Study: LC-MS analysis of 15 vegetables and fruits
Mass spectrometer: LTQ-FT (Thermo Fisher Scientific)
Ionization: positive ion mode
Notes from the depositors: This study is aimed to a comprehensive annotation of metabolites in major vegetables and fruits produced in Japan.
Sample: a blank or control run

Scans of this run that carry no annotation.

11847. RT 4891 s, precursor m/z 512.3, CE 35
(171.3,175)
(299.1,282)
(337.3,392)
(372.2,194)
(374.1,164)
(389.4,186)
(436.3,143)
(452.5,326)
(459.4,186)
(476.3,347)
(493.4,699)
(494.4,747)
(495.3,999)
(503.8,257)

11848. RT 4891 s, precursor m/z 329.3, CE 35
(157.0,49)
(197.1,50)
(215.1,55)
(250.8,132)
(253.0,248)
(255.1,47)
(268.9,48)
(282.6,78)
(283.3,63)
(294.8,53)
(297.1,85)
(311.2,999)
(312.1,70)
(329.3,49)

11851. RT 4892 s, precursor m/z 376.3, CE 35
(163.1,81)
(264.0,97)
(291.1,96)
(301.0,82)
(305.4,317)
(308.4,216)
(314.1,85)
(316.1,120)
(327.1,409)
(341.1,999)
(345.0,144)
(358.3,540)
(359.1,699)
(367.0,78)

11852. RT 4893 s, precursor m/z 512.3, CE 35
(177.1,157)
(255.1,205)
(278.9,376)
(280.2,149)
(297.2,133)
(319.1,127)
(350.1,154)
(387.0,109)
(448.4,132)
(468.5,444)
(470.7,177)
(494.2,819)
(495.0,999)
(496.8,215)

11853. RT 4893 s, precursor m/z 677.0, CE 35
(273.3,261)
(277.0,249)
(314.4,291)
(365.4,310)
(373.3,396)
(414.7,293)
(542.0,386)
(543.4,501)
(613.0,800)
(632.7,263)
(633.5,513)
(657.1,581)
(658.3,642)
(659.4,999)

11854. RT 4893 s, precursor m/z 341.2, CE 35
(121.0,21)
(218.0,21)
(248.3,36)
(306.3,21)
(324.2,999)

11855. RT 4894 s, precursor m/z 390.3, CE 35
(341.2,999)
(354.5,26)
(355.3,27)
(358.5,26)
(359.2,115)
(372.2,37)
(373.2,39)

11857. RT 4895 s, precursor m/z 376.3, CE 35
(137.1,134)
(255.3,86)
(305.3,648)
(308.5,107)
(327.2,375)
(331.0,106)
(332.4,111)
(335.2,279)
(341.1,751)
(348.0,110)
(358.2,528)
(359.1,999)
(367.5,91)
(374.5,109)

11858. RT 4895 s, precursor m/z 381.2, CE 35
(308.3,247)
(353.5,26)
(363.2,999)
(364.3,59)

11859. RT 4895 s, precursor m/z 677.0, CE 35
(283.0,333)
(341.2,308)
(373.8,317)
(383.3,425)
(445.4,287)
(453.2,492)
(509.4,542)
(590.3,315)
(630.8,439)
(647.1,612)
(658.6,457)
(659.4,999)
(661.0,562)
(667.9,773)

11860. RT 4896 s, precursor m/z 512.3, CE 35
(165.1,127)
(374.3,128)
(380.4,244)
(408.4,177)
(449.4,164)
(453.6,118)
(463.2,181)
(465.2,164)
(466.1,180)
(467.9,158)
(470.8,162)
(493.3,258)
(494.3,465)
(495.2,999)

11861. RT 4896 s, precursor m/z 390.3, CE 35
(341.3,999)
(355.0,44)
(359.0,122)
(372.2,49)
(373.1,34)

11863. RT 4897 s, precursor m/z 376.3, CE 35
(177.1,109)
(238.2,67)
(305.3,139)
(310.5,69)
(312.9,76)
(327.1,159)
(333.0,66)
(335.3,119)
(340.5,187)
(341.2,999)
(345.2,83)
(357.1,80)
(358.3,368)
(359.0,367)

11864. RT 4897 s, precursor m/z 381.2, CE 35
(308.3,292)
(323.2,23)
(335.2,23)
(339.9,26)
(345.5,23)
(353.4,38)
(363.3,999)
(364.3,40)

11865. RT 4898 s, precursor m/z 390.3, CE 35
(341.2,999)
(355.2,21)
(359.1,89)
(373.1,24)

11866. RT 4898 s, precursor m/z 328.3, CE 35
(129.9,21)
(156.0,25)
(200.1,24)
(213.2,31)
(214.1,48)
(228.1,62)
(250.3,48)
(282.2,78)
(292.2,44)
(310.2,999)
(311.3,48)

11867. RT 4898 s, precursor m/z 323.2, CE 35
(121.0,58)
(135.1,61)
(149.1,67)
(152.9,62)
(183.0,80)
(197.1,64)
(245.2,77)
(247.1,57)
(268.1,999)
(277.3,57)
(281.4,97)
(287.2,64)
(305.1,483)
(308.2,65)

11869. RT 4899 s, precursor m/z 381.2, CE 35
(281.0,33)
(306.8,25)
(308.3,327)
(323.2,38)
(335.2,23)
(337.4,23)
(363.2,999)
(364.4,41)

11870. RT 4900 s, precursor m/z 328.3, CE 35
(129.0,30)
(199.9,24)
(214.1,40)
(227.3,23)
(228.2,27)
(250.2,52)
(268.2,23)
(279.1,27)
(282.2,115)
(292.2,42)
(300.3,25)
(310.2,999)
(311.2,63)
(328.0,24)

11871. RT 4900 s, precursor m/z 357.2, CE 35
(208.9,28)
(241.3,22)
(245.3,51)
(254.8,32)
(263.3,47)
(269.1,29)
(315.8,87)
(321.2,44)
(334.1,23)
(339.3,999)
(348.9,25)

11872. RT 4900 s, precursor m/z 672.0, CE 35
(253.0,328)
(367.2,348)
(415.3,468)
(431.4,482)
(455.1,999)
(486.4,451)
(527.0,570)
(568.4,350)
(575.2,369)
(583.3,856)
(625.5,480)
(636.1,673)
(653.3,788)
(654.2,615)

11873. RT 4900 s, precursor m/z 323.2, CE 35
(104.9,51)
(120.9,46)
(128.9,53)
(134.9,64)
(149.1,61)
(183.0,71)
(205.1,54)
(245.3,103)
(247.3,116)
(253.2,54)
(265.2,73)
(268.2,999)
(277.2,45)
(305.2,489)

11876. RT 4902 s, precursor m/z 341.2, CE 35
(307.3,63)
(325.2,999)

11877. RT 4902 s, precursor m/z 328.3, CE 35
(143.0,23)
(199.0,20)
(213.1,23)
(228.1,28)
(250.1,44)
(282.3,64)
(286.8,21)
(292.2,48)
(293.2,20)
(310.2,999)
(311.1,36)

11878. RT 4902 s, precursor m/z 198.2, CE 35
(66.8,231)
(68.8,483)
(80.8,624)
(82.9,999)
(85.9,278)
(92.9,469)
(94.9,496)
(96.9,928)
(99.9,328)
(107.0,486)
(110.9,331)
(113.9,372)
(121.0,572)
(180.1,223)

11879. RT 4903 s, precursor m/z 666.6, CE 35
(204.1,257)
(225.3,243)
(313.3,394)
(324.3,307)
(357.3,276)
(407.1,243)
(530.5,372)
(544.0,713)
(634.5,255)
(635.9,300)
(639.4,514)
(648.3,999)
(651.2,572)
(666.7,414)

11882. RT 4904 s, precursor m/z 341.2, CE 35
(296.3,20)
(307.3,59)
(325.2,999)

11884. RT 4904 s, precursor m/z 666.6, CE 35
(382.0,158)
(423.4,198)
(436.8,92)
(446.3,139)
(586.2,222)
(593.0,118)
(609.5,101)
(617.1,101)
(620.6,103)
(624.7,175)
(630.5,125)
(648.1,999)
(648.9,180)
(666.5,171)

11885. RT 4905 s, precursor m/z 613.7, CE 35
(302.3,152)
(305.3,153)
(307.4,769)
(351.1,202)
(409.4,154)
(415.1,243)
(454.9,417)
(560.2,273)
(567.7,530)
(590.0,191)
(595.3,999)
(596.0,551)
(597.0,203)
(613.5,172)

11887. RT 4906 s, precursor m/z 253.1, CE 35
(95.0,40)
(102.9,50)
(128.9,80)
(151.0,999)
(151.9,44)
(179.0,46)
(197.1,80)
(207.1,46)
(217.1,67)
(225.1,165)
(235.1,295)
(238.0,223)
(239.1,54)
(253.1,397)
